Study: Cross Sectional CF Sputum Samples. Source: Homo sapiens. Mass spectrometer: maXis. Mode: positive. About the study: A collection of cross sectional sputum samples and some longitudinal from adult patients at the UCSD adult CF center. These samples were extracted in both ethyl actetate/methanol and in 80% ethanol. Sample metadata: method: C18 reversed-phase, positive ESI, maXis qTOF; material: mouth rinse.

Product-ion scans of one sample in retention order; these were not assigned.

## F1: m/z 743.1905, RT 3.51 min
[
394.080   100
372.100   21
395.084   18
483.970   13
151.118   12
281.924   12
610.002   12
135.008   11
528.257   11
226.118   10
380.199   10
264.133   9
397.667   9
464.036   9
306.974   9
307.082   9
412.103   9
609.119   9
221.142   9
361.042   9
477.284   9
530.081   8
204.002   8
283.140   8
350.174   8
321.057   8
395.249   8
194.010   8
205.088   8
388.155   8
293.217   8
582.299   8
553.096   7
284.118   7
510.058   7
739.219   7
]

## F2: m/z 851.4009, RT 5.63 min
[
437.195   100
438.193   25
437.255   14
417.878   12
598.358   11
98.001   11
591.106   11
294.696   11
420.083   11
726.005   11
456.122   10
567.708   10
176.063   10
439.198   10
736.514   10
367.225   9
809.991   9
233.131   9
407.820   9
848.932   9
344.089   9
423.832   9
694.945   8
155.110   8
206.008   8
439.239   8
413.379   8
438.252   8
534.103   8
250.190   7
807.987   7
398.326   7
464.353   7
540.901   7
578.841   7
608.025   7
]

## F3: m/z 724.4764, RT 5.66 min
[
437.194   100
438.197   42
438.294   17
310.268   13
371.202   10
535.261   10
135.004   10
366.940   10
281.124   10
449.173   10
672.883   9
435.896   9
539.178   9
622.031   9
262.881   8
272.062   8
219.019   8
389.135   7
276.008   7
380.017   7
510.004   7
536.891   7
380.051   6
205.153   6
291.161   6
303.196   6
633.907   6
504.113   6
485.007   6
721.347   6
311.284   5
365.749   5
586.456   5
168.030   5
453.159   5
667.186   5
]

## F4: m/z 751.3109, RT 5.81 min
[
437.195   100
438.201   40
337.102   18
439.203   16
339.261   11
265.945   9
367.149   9
438.269   9
648.941   8
345.344   8
464.846   8
674.658   8
220.826   8
500.842   8
568.087   7
628.733   7
440.206   7
477.927   7
601.801   7
713.174   7
330.975   7
577.913   7
373.876   6
312.987   6
448.069   6
336.123   6
410.039   6
453.197   6
726.497   6
337.235   6
424.025   6
524.840   6
528.947   6
568.902   6
597.114   6
581.211   6
]

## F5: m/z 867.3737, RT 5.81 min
[
453.168   100
454.175   56
437.195   26
456.172   14
454.235   14
455.178   13
472.415   12
534.301   12
316.825   11
190.957   11
451.274   11
236.828   10
506.021   10
372.014   10
628.289   10
179.014   10
438.186   9
457.184   9
647.832   9
812.602   9
356.069   9
526.951   9
532.033   9
357.042   8
605.548   8
595.110   8
362.819   8
681.268   8
530.874   7
540.822   7
620.139   7
686.383   7
721.016   7
456.415   7
607.579   7
834.307   7
]

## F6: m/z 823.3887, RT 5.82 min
[
437.193   100
438.201   40
605.151   13
168.040   12
453.155   12
437.253   11
226.113   10
141.031   10
218.075   10
249.057   10
427.199   10
706.998   10
409.158   9
184.071   9
607.006   9
155.083   9
409.223   9
489.193   9
489.236   9
375.242   9
499.020   9
573.054   9
410.184   9
636.177   9
412.224   8
473.929   8
659.741   8
713.307   8
358.854   8
480.094   8
642.843   8
651.932   8
780.228   8
402.263   8
557.814   8
586.961   8
]

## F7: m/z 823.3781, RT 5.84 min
[
437.194   100
438.197   18
409.171   16
158.088   10
421.074   10
640.003   10
338.101   10
680.915   10
404.011   10
146.956   9
300.020   9
729.157   9
357.011   8
409.323   8
676.228   8
804.541   8
794.934   7
330.176   7
439.027   7
702.486   7
423.034   7
536.762   7
584.878   7
247.059   7
303.113   7
580.315   7
618.877   7
672.867   7
436.996   6
455.082   6
710.009   6
412.127   6
496.829   6
702.570   6
756.064   6
226.059   6
]

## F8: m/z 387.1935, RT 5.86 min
[
175.015   100
275.067   37
227.048   28
177.018   24
331.129   21
193.022   19
176.018   18
98.986   12
187.014   11
151.010   11
340.225   11
263.116   10
249.076   10
385.212   10
231.073   9
311.758   9
95.058   9
133.068   9
147.117   9
128.055   9
313.124   9
259.053   8
174.135   8
231.105   8
198.945   7
265.116   7
151.052   7
216.043   7
59.065   7
276.078   7
332.137   6
269.932   6
194.027   6
259.191   6
277.079   5
177.162   5
]

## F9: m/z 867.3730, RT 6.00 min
[
453.170   100
454.173   23
455.170   11
605.555   6
437.198   5
]

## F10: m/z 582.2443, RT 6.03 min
[
437.195   100
438.195   27
437.273   11
340.217   11
369.775   9
238.105   8
168.081   8
285.101   8
185.005   7
303.116   7
429.231   7
318.984   7
528.070   7
531.433   7
300.075   7
311.081   7
440.215   7
460.834   7
463.197   7
439.198   7
193.043   6
438.287   6
380.257   6
361.023   6
322.152   5
324.902   5
495.186   5
433.240   5
522.148   5
162.016   4
370.823   4
435.760   4
457.184   4
]

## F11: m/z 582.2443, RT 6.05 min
[
437.196   100
438.193   24
167.078   12
437.270   12
439.202   11
213.093   11
325.378   10
338.097   10
140.086   10
169.072   10
170.098   9
153.055   9
449.949   9
135.001   8
273.201   8
349.019   8
131.005   8
227.121   8
166.108   7
202.104   7
356.062   7
491.119   7
229.082   7
454.675   7
551.158   7
377.371   6
579.381   6
318.973   6
419.851   6
323.059   6
280.005   5
538.057   5
259.069   5
463.030   5
544.189   5
430.039   5
]

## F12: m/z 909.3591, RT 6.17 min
[
437.194   100
495.156   21
438.197   14
496.155   14
491.135   14
439.211   10
497.046   8
437.292   7
378.902   7
410.902   7
138.051   7
314.047   7
493.326   7
500.162   6
213.050   6
240.143   6
169.163   6
300.927   6
497.152   6
363.790   6
489.133   6
305.993   6
496.244   6
867.374   6
458.358   6
830.018   6
204.019   5
347.131   5
494.258   5
500.269   5
699.182   5
435.992   5
437.059   5
439.290   5
585.249   5
883.255   5
]

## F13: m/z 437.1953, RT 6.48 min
[
437.194   100
303.120   44
259.091   15
303.165   12
246.063   7
261.105   7
109.098   7
203.877   7
182.080   6
304.125   6
406.176   6
104.055   6
134.997   5
421.115   5
394.183   5
211.145   5
235.048   5
304.871   5
363.066   5
119.085   5
186.992   5
435.357   5
432.780   5
343.717   4
420.172   4
400.256   4
411.139   4
70.094   4
313.149   4
365.156   4
288.130   4
426.862   4
105.004   4
164.921   4
245.023   4
294.980   4
]

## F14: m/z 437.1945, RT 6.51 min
[
437.193   100
303.121   10
297.145   8
120.089   7
298.967   7
98.982   7
136.932   7
297.985   7
86.096   7
83.048   7
107.084   7
134.999   6
111.076   6
259.095   6
170.048   6
342.057   6
140.067   6
273.103   5
177.069   5
221.051   5
322.905   5
354.009   5
367.286   5
241.068   5
304.123   5
421.172   5
422.985   5
252.896   4
280.994   4
176.068   4
214.908   4
369.159   4
407.186   4
252.921   4
305.124   4
427.651   4
]

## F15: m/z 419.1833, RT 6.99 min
[
419.184   100
362.782   16
97.065   15
296.912   14
163.017   14
229.130   14
164.936   13
133.102   13
146.980   12
282.970   12
361.170   12
201.048   12
237.112   11
241.179   11
108.086   11
148.030   11
162.064   11
390.198   11
260.947   10
351.180   10
208.943   10
296.149   10
244.905   9
132.100   9
272.157   9
285.114   9
150.122   9
308.100   9
312.952   9
188.027   9
107.049   8
192.943   8
303.155   8
321.145   8
162.041   6
147.007   6
]

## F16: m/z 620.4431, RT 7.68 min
[
620.447   100
177.111   40
361.855   35
354.949   34
297.848   32
318.917   32
368.167   31
452.317   29
134.088   28
209.153   28
582.659   27
200.854   27
387.262   26
506.853   26
233.025   25
302.145   25
614.434   25
356.951   24
295.113   24
447.115   23
539.991   22
521.298   22
539.367   20
359.966   19
534.567   19
614.158   19
475.995   18
336.371   18
390.175   18
478.001   18
540.106   18
558.030   18
389.072   17
541.012   17
365.103   16
586.576   16
]

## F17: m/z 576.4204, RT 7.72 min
[
576.417   100
298.981   20
480.500   15
463.317   15
333.174   14
151.013   14
228.066   14
344.846   13
216.923   13
189.124   13
406.092   13
286.883   12
156.137   10
332.974   10
347.016   10
440.407   10
521.276   10
394.234   10
464.932   10
291.192   10
325.213   10
315.168   9
345.196   9
361.163   9
174.143   8
345.906   8
481.808   8
540.434   8
307.881   7
135.008   7
537.375   7
506.978   7
443.068   6
]

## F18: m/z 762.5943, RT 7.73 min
[
184.075   100
185.077   47
135.000   31
739.685   16
472.269   15
270.154   14
415.050   14
290.924   14
411.002   13
314.992   12
121.098   12
177.011   12
314.868   12
324.995   12
338.833   12
453.688   12
341.315   12
164.009   12
186.077   11
372.743   11
423.885   11
714.338   11
253.924   11
268.920   10
213.154   10
619.591   10
691.392   10
457.167   10
128.995   10
484.723   10
760.586   10
150.979   10
283.847   10
340.302   10
643.952   10
409.114   9
]

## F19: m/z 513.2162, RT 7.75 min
[
457.152   100
458.169   27
394.181   18
133.088   15
89.058   14
384.245   13
271.053   13
196.954   13
250.986   13
104.006   12
192.138   12
365.125   11
135.003   10
256.866   10
428.136   10
177.070   10
457.205   10
213.006   10
233.074   10
274.873   10
175.997   9
205.022   9
221.071   9
286.856   9
363.187   9
393.175   9
333.348   9
152.148   9
219.095   9
308.858   9
164.926   8
204.920   8
186.897   8
459.171   8
499.446   8
368.258   7
]

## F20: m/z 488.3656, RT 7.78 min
[
488.367   100
165.032   18
279.108   11
485.375   11
178.036   10
81.073   10
198.032   9
214.992   9
423.321   9
224.043   8
135.077   8
228.999   8
88.997   7
183.034   7
316.981   7
162.054   7
338.346   7
343.220   7
361.188   7
305.187   6
328.992   6
90.062   6
371.160   6
395.771   6
486.764   6
219.060   6
204.928   5
443.415   5
379.118   5
99.037   5
436.186   5
486.014   4
465.202   4
466.317   4
484.464   4
159.016   4
]

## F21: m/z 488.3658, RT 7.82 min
[
488.367   100
229.001   33
119.086   25
152.004   24
178.089   23
283.087   22
81.069   21
80.950   20
305.154   20
111.080   19
117.009   19
135.080   19
312.970   19
120.011   18
219.059   18
370.953   18
379.114   18
420.246   18
327.407   17
107.090   16
107.974   16
353.131   16
231.057   16
286.025   16
307.100   16
338.953   15
429.168   15
486.567   15
321.114   14
238.925   14
255.059   14
327.188   14
360.298   14
133.063   14
341.248   14
306.153   13
]

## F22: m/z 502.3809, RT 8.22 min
[
502.382   100
151.013   21
319.211   21
404.231   20
247.957   20
365.213   19
222.145   19
499.957   19
220.073   18
338.112   18
433.301   17
271.243   17
414.208   16
233.985   15
165.100   15
179.083   15
241.047   15
480.129   15
165.174   14
135.003   14
477.703   14
350.897   13
481.393   13
313.205   13
311.936   12
381.413   12
441.229   11
168.030   11
328.711   11
391.794   11
400.968   9
322.177   9
383.283   9
331.800   8
496.040   8
]

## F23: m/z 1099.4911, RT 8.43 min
[
569.233   100
570.235   34
571.233   14
]

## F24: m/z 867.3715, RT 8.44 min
[
553.259   100
554.260   41
605.550   24
555.261   17
184.074   15
606.554   13
810.595   10
604.528   10
532.293   9
337.100   8
338.171   7
587.752   7
178.113   7
216.923   7
337.173   7
553.531   7
255.259   6
265.249   6
751.532   6
258.810   6
296.837   6
324.031   6
752.570   6
121.098   6
295.974   6
429.326   6
564.926   6
155.006   6
406.801   6
176.066   5
361.057   5
431.879   5
603.532   5
746.480   5
477.875   5
598.334   5
]

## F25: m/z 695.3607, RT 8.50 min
[
637.308   100
581.247   69
582.245   53
553.257   50
393.081   36
525.181   27
638.310   26
659.290   21
583.243   18
165.114   17
393.129   14
639.301   13
526.183   12
583.276   11
170.931   11
148.083   11
665.113   10
552.273   10
639.351   10
440.206   10
449.152   10
679.323   10
519.264   10
131.035   9
555.258   9
219.210   9
511.100   9
638.379   9
296.118   8
659.346   8
355.034   8
450.159   8
315.005   8
160.033   8
290.964   8
520.263   8
]

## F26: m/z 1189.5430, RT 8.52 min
[
553.257   100
554.259   45
555.259   11
659.290   10
531.271   8
556.270   6
555.319   5
162.997   5
526.850   5
119.082   5
548.303   5
532.284   4
199.857   4
645.364   4
420.788   4
488.875   4
795.577   4
398.196   4
479.040   4
]

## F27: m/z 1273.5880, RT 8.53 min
[
637.308   100
638.315   38
659.287   12
557.386   8
639.323   8
810.590   8
826.566   7
597.211   7
656.217   7
661.299   7
455.196   7
636.301   7
457.426   6
1104.323   6
644.017   6
637.013   6
1036.747   6
1100.369   6
358.176   6
784.659   6
619.208   6
746.599   6
869.576   6
764.515   5
818.602   5
467.390   5
506.906   5
568.916   5
349.189   5
847.634   5
930.523   5
1229.481   5
553.268   5
582.740   5
808.661   5
1037.074   5
]

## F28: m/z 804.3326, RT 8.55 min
[
184.070   100
660.302   48
801.664   43
168.036   27
659.297   27
166.095   20
605.554   20
167.044   19
361.276   16
800.654   15
185.076   14
661.298   14
521.158   13
475.293   13
677.314   12
523.597   12
540.998   11
799.632   11
362.282   11
622.061   11
151.008   11
271.164   11
801.561   11
296.183   10
309.043   10
538.158   10
718.241   10
339.278   10
509.156   10
538.430   10
165.110   10
186.080   10
802.567   10
472.182   9
510.754   9
603.797   9
]

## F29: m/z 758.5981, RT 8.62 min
[
184.073   100
659.292   16
339.291   12
282.278   11
420.340   10
467.300   10
615.612   10
165.161   10
216.923   9
186.079   9
697.508   9
185.064   9
553.059   9
125.001   8
134.996   8
421.331   8
340.290   8
577.518   8
209.101   8
230.094   8
230.139   8
365.308   8
84.901   8
301.275   8
337.275   8
553.334   8
617.586   8
625.233   8
338.284   8
642.399   7
60.912   7
611.304   7
520.259   7
225.073   7
341.311   7
369.193   7
]

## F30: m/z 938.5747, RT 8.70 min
[
553.258   100
554.259   49
555.258   20
250.174   17
222.185   13
810.612   11
266.173   9
221.174   9
554.383   9
795.595   9
251.185   9
553.351   8
554.088   8
294.987   7
794.595   7
876.708   7
679.649   7
251.217   7
179.128   6
294.287   6
420.193   6
220.162   6
408.305   6
502.200   6
811.651   6
820.663   6
557.438   6
821.551   6
887.495   6
236.164   6
508.896   6
751.534   6
165.125   6
308.921   6
563.533   6
808.634   6
]

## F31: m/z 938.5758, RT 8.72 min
[
553.259   100
554.262   39
555.259   19
250.177   17
221.177   15
236.162   13
794.607   10
408.307   9
894.467   9
553.374   8
556.276   8
460.071   7
768.586   7
605.964   6
696.797   6
821.633   6
821.517   6
267.178   6
531.323   6
251.178   6
124.089   6
407.299   6
811.604   6
822.623   6
406.290   6
535.929   6
552.970   6
820.560   6
474.184   5
589.556   5
82.947   5
222.184   5
135.064   5
206.154   5
226.947   5
810.607   5
]

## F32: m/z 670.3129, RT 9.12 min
[
653.287   100
541.155   26
598.230   25
597.224   25
407.135   22
330.097   17
597.324   17
342.951   16
208.898   16
64.928   16
135.004   15
192.921   15
409.071   15
147.113   14
655.285   14
158.126   14
283.285   14
485.104   13
247.206   13
263.197   13
654.328   13
329.090   13
313.892   13
125.094   13
385.173   13
316.235   12
140.065   12
264.279   12
283.258   12
542.164   12
597.283   12
99.028   11
168.035   11
125.150   11
214.867   11
519.281   11
]

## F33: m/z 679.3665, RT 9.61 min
[
621.315   100
509.190   91
565.249   63
335.177   58
510.188   45
271.203   39
643.298   37
279.115   30
223.053   26
453.125   23
676.331   15
215.140   15
397.056   14
622.317   14
566.251   13
193.045   12
280.115   11
297.111   9
187.028   9
159.079   8
231.175   8
659.292   8
433.143   8
168.105   7
147.117   7
296.802   7
454.139   7
677.325   7
277.076   7
203.137   7
218.916   7
369.052   7
128.950   7
353.183   7
473.492   7
243.169   6
]

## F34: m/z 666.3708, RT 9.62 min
[
621.313   100
335.176   53
279.115   41
622.315   38
623.320   34
509.186   34
565.245   34
433.186   25
510.186   24
566.248   20
215.141   20
509.255   19
511.188   19
223.055   18
564.581   18
527.197   18
271.210   17
622.395   17
271.240   16
453.121   15
177.188   14
300.158   14
663.452   13
346.794   13
272.203   13
279.164   13
159.085   13
307.121   13
193.037   12
336.185   12
434.158   12
495.261   12
241.195   12
397.061   12
481.066   12
664.452   12
]

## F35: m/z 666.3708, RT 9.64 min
[
621.311   100
622.316   56
509.188   48
335.176   34
279.116   21
645.297   18
159.079   18
297.120   15
433.148   15
566.237   14
453.130   14
664.437   13
565.251   13
148.025   12
223.052   12
80.951   12
147.120   11
254.244   11
233.021   11
151.101   11
192.091   10
416.793   10
434.159   10
644.300   10
663.308   10
121.104   10
197.135   10
606.443   10
264.265   10
422.021   10
461.073   10
511.199   10
157.065   9
323.155   9
58.071   9
134.019   9
]

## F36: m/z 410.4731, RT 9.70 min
[
410.474   100
156.137   12
157.861   11
109.103   11
214.252   10
359.714   10
186.216   10
151.147   9
342.171   9
184.892   9
107.966   8
249.192   8
134.072   7
184.074   7
107.080   7
150.950   7
191.904   5
263.101   5
250.081   4
213.085   4
]

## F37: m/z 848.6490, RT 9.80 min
[
184.072   100
846.632   22
641.577   14
410.873   14
111.116   13
138.902   13
537.798   12
848.658   12
220.787   12
169.028   12
309.207   12
360.773   12
91.977   12
146.981   12
640.576   11
811.604   11
185.075   10
342.766   10
667.283   10
846.683   10
436.722   10
219.171   10
258.014   10
462.683   10
577.516   10
727.510   9
317.870   9
355.068   9
125.000   9
216.768   9
222.012   9
542.936   9
196.867   9
459.243   9
536.770   9
380.764   8
]

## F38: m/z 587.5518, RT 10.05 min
[
587.555   100
441.296   50
177.089   45
90.977   34
226.949   21
158.967   21
184.889   20
267.225   16
97.067   16
176.058   15
585.600   15
135.068   14
163.925   14
111.118   14
310.308   14
268.881   14
283.915   14
329.830   13
148.008   13
245.086   13
87.976   13
217.932   13
82.945   13
134.091   13
156.985   13
342.771   13
397.212   13
573.502   13
133.060   12
171.066   12
270.154   12
459.330   12
135.009   12
178.095   12
442.300   12
235.963   12
]

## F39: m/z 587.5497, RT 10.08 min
[
587.549   100
441.295   21
168.038   15
442.298   13
205.037   13
104.017   13
316.203   12
294.891   11
213.076   11
283.258   11
191.023   11
352.791   11
186.126   11
242.846   11
261.857   10
213.113   10
303.003   10
362.922   10
216.923   10
428.033   10
286.832   9
243.228   9
158.941   9
353.867   9
544.685   9
360.759   9
167.073   8
234.018   8
276.877   8
363.990   8
402.726   8
291.867   8
293.916   8
227.010   8
246.906   8
198.858   8
]

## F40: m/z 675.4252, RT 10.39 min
[
675.426   100
119.085   24
342.782   14
176.070   13
216.923   12
208.891   9
171.907   9
203.898   8
393.268   8
657.008   8
438.906   7
106.950   7
255.012   7
438.390   7
233.028   7
114.148   7
124.082   7
206.901   7
309.320   7
457.376   7
405.944   7
398.731   6
530.055   6
654.452   6
190.022   6
409.887   6
628.494   6
256.936   6
277.119   6
402.922   6
417.123   6
120.090   6
134.072   6
250.090   6
350.011   6
368.774   6
]
